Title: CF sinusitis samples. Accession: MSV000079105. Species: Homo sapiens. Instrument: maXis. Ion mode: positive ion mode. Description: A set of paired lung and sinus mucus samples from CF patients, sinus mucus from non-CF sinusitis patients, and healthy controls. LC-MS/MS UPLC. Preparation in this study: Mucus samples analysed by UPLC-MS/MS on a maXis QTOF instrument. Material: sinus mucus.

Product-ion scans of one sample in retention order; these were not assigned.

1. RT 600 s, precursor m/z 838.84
strong (>30%): 226.95 362.93 430.91
medium (5-30%): 158.97 265.97 382.90 398.28 440.16 498.90 566.91 589.85 655.58 664.31 780.54

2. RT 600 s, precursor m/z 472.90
strong (>30%): 90.97 135.01 158.98 172.12 173.08 200.95 201.05 223.96 227.96 262.88 412.30 430.85 432.39 471.32

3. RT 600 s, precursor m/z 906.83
strong (>30%): 200.96 498.90 566.90 634.88 635.89 702.87 704.87 780.55 806.79 840.71 849.27
medium (5-30%): 568.89 772.59 823.54

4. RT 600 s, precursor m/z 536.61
strong (>30%): 536.61
medium (5-30%): 107.97 129.99 144.93 197.98 200.95 230.94 236.14 249.17 370.11 490.81 532.91 533.38 536.40

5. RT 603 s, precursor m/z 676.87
strong (>30%): 158.97 226.95 336.93 404.91 472.90
medium (5-30%): 200.95 243.11 250.18 362.94 379.95 401.94 436.86 540.88 676.49

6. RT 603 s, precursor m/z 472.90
strong (>30%): 200.95
medium (5-30%): 135.00 172.12 209.94 226.95 270.00 270.98 293.24 340.87 407.21 440.27 469.55 470.48 473.12

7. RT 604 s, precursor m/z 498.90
strong (>30%): 158.96 226.95
medium (5-30%): 90.98 159.97 189.05 227.95 236.00 300.89 301.88 319.14 322.87 369.22 467.30 496.82

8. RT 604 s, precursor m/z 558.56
strong (>30%): 140.96 153.05 200.95 216.92 226.95 230.94 308.90 315.18 330.88 411.17 513.61 540.15 558.43 558.56

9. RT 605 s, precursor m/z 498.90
strong (>30%): 158.97 226.95
medium (5-30%): 129.99 159.96 162.94 227.02 230.48 235.00 294.95 325.15 331.21 363.30 452.12 499.28

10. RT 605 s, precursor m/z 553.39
strong (>30%): 158.97 313.18 550.64 551.65 553.39
medium (5-30%): 210.98 221.13 226.96 360.21 417.16 420.86 518.35 550.32 551.36

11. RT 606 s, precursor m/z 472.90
strong (>30%): 200.95
medium (5-30%): 123.04 129.99 135.00 158.97 226.95 230.93 265.97 270.98 336.93 390.85 430.39 471.26 471.34

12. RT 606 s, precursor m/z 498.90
strong (>30%): 158.97 226.95
medium (5-30%): 90.98 195.98 227.02 291.98 298.92 348.88 390.87 412.83 476.16 496.54 496.82 498.94
